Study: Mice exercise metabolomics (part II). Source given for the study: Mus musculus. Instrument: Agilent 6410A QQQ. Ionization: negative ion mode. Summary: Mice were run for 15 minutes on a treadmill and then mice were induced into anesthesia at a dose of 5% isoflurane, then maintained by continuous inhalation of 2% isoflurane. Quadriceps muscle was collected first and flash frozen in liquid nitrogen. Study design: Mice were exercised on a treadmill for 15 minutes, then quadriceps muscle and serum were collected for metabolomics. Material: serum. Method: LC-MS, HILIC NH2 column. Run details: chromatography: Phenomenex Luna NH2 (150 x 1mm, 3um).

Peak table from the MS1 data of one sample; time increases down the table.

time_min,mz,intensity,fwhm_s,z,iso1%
30.31,196.909,7.2e2,7,-,-
30.32,194.909,2.1e3,9,-,-
30.32,234.926,2.0e3,12,-,-
30.32,233.930,1.9e3,7,-,-
30.32,197.813,1.7e3,7,-,-
30.32,235.186,1.1e3,12,-,-
30.32,250.986,6.7e2,16,-,-
30.34,115.080,1.7e3,48,-,-
30.34,174.961,9.9e2,7,-,-
30.34,195.034,7.9e2,14,-,-
30.34,173.960,7.8e2,7,-,-
30.36,227.204,1.4e3,75,-,-
30.36,211.936,8.4e2,15,-,-
30.36,271.160,8.1e2,5,-,-
30.36,280.989,7.7e2,12,-,-
30.37,256.239,1.2e3,9,-,-
30.37,230.987,8.8e2,7,-,-
30.37,275.107,8.6e2,16,-,-
30.39,157.126,2.2e3,9,-,-
30.39,272.886,1.6e3,68,-,-
30.39,174.062,6.6e2,41,-,-
30.41,176.047,2.0e3,15,-,-
30.41,143.113,1.3e3,15,-,-
30.41,274.054,1.0e3,10,-,-
30.41,313.909,7.1e2,8,-,-
30.41,135.976,6.4e2,14,-,-
30.42,336.901,2.1e3,10,-,-
30.42,330.980,8.6e2,14,-,-
30.42,174.958,8.6e2,6,-,-
30.44,248.048,1.4e3,25,-,-
30.44,644.960,8.2e2,85,-,-
30.44,276.934,6.4e2,7,-,-
30.46,209.068,8.9e2,15,-,-
30.46,311.912,8.1e2,22,-,-
30.46,326.027,7.1e2,11,-,-
30.46,259.924,6.6e2,32,-,-
30.47,234.005,7.2e2,19,-,-
30.49,209.939,1.6e3,38,-,-
30.49,806.991,7.4e2,30,-,-
30.49,293.179,6.5e2,40,-,-
30.51,310.906,9.0e2,26,-,-
30.51,230.990,8.5e2,32,-,-
30.51,196.907,7.2e2,13,-,-
30.52,287.912,1.4e3,14,-,-
30.52,594.965,7.7e2,88,-,-
30.52,291.096,7.3e2,16,-,-
30.52,334.148,6.8e2,10,-,-
30.54,364.891,1.1e3,111,-,-
30.54,330.974,1.1e3,12,-,-
30.56,314.910,1.2e3,16,-,-
30.56,257.927,9.2e2,54,-,-
30.56,330.082,7.1e2,5,-,-
30.57,199.808,1.2e3,52,-,-
30.57,173.961,8.1e2,25,-,-
30.57,141.020,6.9e2,35,-,-
30.61,280.985,9.3e2,39,-,-
30.61,136.895,7.5e2,65,-,-
30.62,171.142,1.6e3,27,-,-
30.62,345.094,7.4e2,27,-,-
30.62,396.868,6.7e2,83,-,-
30.62,313.915,6.6e2,5,-,-
30.62,211.070,6.5e2,5,-,-
30.64,162.843,7.4e2,28,-,-
30.64,341.036,6.7e2,42,-,-
30.66,235.187,1.3e3,11,-,-
30.66,287.916,1.2e3,15,-,-
30.66,232.999,1.2e3,5,-,-
30.67,129.096,8.7e2,24,-,-
30.69,241.221,7.1e2,27,-,-
30.69,380.978,6.6e2,9,-,-
30.72,209.070,1.2e3,22,-,-
30.74,177.046,1.3e3,43,-,-
30.74,417.075,1.2e3,35,-,-
30.74,544.968,6.5e2,72,-,-
30.76,143.110,1.6e3,92,-,-
30.76,287.913,1.5e3,7,-,-
30.76,233.045,6.9e2,23,-,-
30.76,327.021,6.6e2,24,-,-
30.77,336.901,1.9e3,75,-,-
30.77,196.905,9.0e2,7,-,-
30.79,265.151,1.7e3,93,-,-
30.79,330.978,8.5e2,16,-,-
30.81,235.182,1.6e3,6,-,-
30.81,256.241,1.2e3,23,-,-
30.81,241.217,7.7e2,7,-,-
30.81,365.037,6.9e2,17,-,-
30.82,197.811,1.9e3,40,-,-
30.82,274.056,1.1e3,19,-,-
30.82,195.034,7.1e2,12,-,-
30.84,312.912,2.2e3,48,-,-
30.84,330.923,1.8e3,86,-,-
30.84,958.974,1.7e3,43,-,-
30.84,248.046,1.5e3,18,-,-
30.86,292.894,1.1e3,50,-,-
30.86,230.991,1.1e3,9,-,-
30.86,144.070,6.9e2,15,-,-
30.86,345.089,6.6e2,10,-,-
30.86,335.906,6.5e2,32,-,-
30.87,233.928,1.9e3,79,-,-
30.87,263.058,1.3e3,35,-,-
30.87,327.025,7.4e2,8,-,-
30.89,199.171,1.0e3,8,-,-
30.92,180.993,1.0e3,75,-,-
30.92,271.162,9.8e2,20,-,-
30.92,289.912,6.7e2,90,-,-
30.92,480.974,6.4e2,13,-,-
30.94,744.950,7.1e2,6,-,-
30.96,198.958,6.7e2,28,-,-
30.97,311.914,8.3e2,34,-,-
30.97,129.095,6.8e2,15,-,-
30.97,275.107,6.5e2,10,-,-
31.01,136.940,1.3e3,59,-,-
31.01,694.958,1.0e3,169,-,-
31.01,121.033,9.4e2,44,-,-
31.01,130.996,9.3e2,94,-,-
31.01,162.843,6.7e2,13,-,-
31.02,314.908,1.3e3,66,-,-
31.04,705.991,6.7e2,22,-,-
31.04,330.086,6.6e2,13,-,-
31.06,174.958,1.3e3,38,-,-
31.06,345.094,7.9e2,18,-,-
31.07,248.045,1.3e3,26,-,-
31.07,329.096,8.3e2,63,-,-
31.07,326.031,7.6e2,6,-,-
31.07,350.859,7.1e2,18,-,-
31.07,136.892,6.9e2,8,-,-
31.09,310.901,7.0e2,10,-,-
31.11,339.036,1.2e3,76,-,-
31.12,230.992,1.0e3,8,-,-
31.14,284.272,8.2e2,26,-,-
31.14,271.159,8.1e2,20,-,-
31.14,435.086,6.4e2,52,-,-
31.16,263.056,1.3e3,20,-,-
31.16,173.960,7.9e2,21,-,-
31.16,241.221,7.6e2,21,-,-
31.17,199.175,1.1e3,41,-,-
31.17,129.095,9.0e2,39,-,-
31.17,332.920,8.5e2,54,-,-
31.17,253.022,7.3e2,14,-,-
31.19,162.841,8.0e2,51,-,-
31.21,292.896,1.1e3,47,-,-
31.22,275.111,6.7e2,37,-,-
31.24,209.068,9.8e2,17,-,-
31.24,293.178,6.9e2,16,-,-
31.31,250.984,6.7e2,25,-,-
31.32,287.914,1.3e3,51,-,-
31.34,199.172,1.0e3,11,-,-
31.36,345.090,9.0e2,22,-,-
31.37,325.022,1.4e3,67,-,-
31.37,330.081,8.6e2,25,-,-
31.37,310.902,7.6e2,14,-,-
31.39,312.911,2.2e3,39,-,-
31.41,311.911,8.7e2,53,-,-
31.41,195.036,7.9e2,35,-,-
31.42,271.162,9.7e2,14,-,-
31.44,256.239,1.4e3,45,-,-
31.44,263.061,1.2e3,15,-,-
31.44,199.807,1.0e3,25,-,-
31.44,234.007,7.5e2,42,-,-
31.46,880.015,6.5e2,23,-,-
31.47,209.938,1.6e3,36,-,-
31.47,141.019,7.3e2,36,-,-
31.49,330.976,8.8e2,44,-,-
31.49,130.997,7.2e2,12,-,-
31.51,195.813,1.8e3,66,-,-
31.51,171.141,1.8e3,153,-,-
31.51,332.921,8.7e2,15,-,-
31.51,280.988,8.2e2,37,-,-
31.52,209.070,1.2e3,16,-,-
31.52,250.041,6.8e2,19,-,-
31.54,230.988,1.1e3,39,-,-
31.54,329.099,9.1e2,20,-,-
31.54,345.093,8.4e2,23,-,-
31.56,263.058,1.2e3,27,-,-
31.56,259.923,7.1e2,25,-,-
31.57,327.020,9.8e2,9,-,-
31.57,271.088,7.9e2,15,-,-
31.59,235.184,1.3e3,37,-,-
31.59,272.885,1.3e3,19,-,-
31.62,193.057,1.9e3,83,-,-
31.62,195.815,1.5e3,15,-,-
31.62,121.032,8.1e2,53,-,-
31.62,855.980,6.8e2,53,-,-
31.64,356.998,7.7e2,28,-,-
31.64,271.163,7.3e2,16,-,-
31.64,276.936,6.9e2,19,-,-
31.66,199.174,9.0e2,25,-,-
31.66,284.272,6.8e2,20,-,-
31.66,341.035,6.6e2,11,-,-
31.67,177.044,1.2e3,41,-,-
31.67,292.891,7.5e2,11,-,-
31.69,214.915,7.5e2,8,-,-
31.69,494.967,6.7e2,32,-,-
31.71,274.055,1.2e3,26,-,-
31.72,417.075,1.2e3,109,-,-
31.72,332.917,8.7e2,35,-,-
31.72,744.949,7.4e2,12,-,-
31.72,326.029,7.3e2,5,-,-
31.74,195.813,1.7e3,126,-,-
31.76,806.989,7.8e2,60,-,-
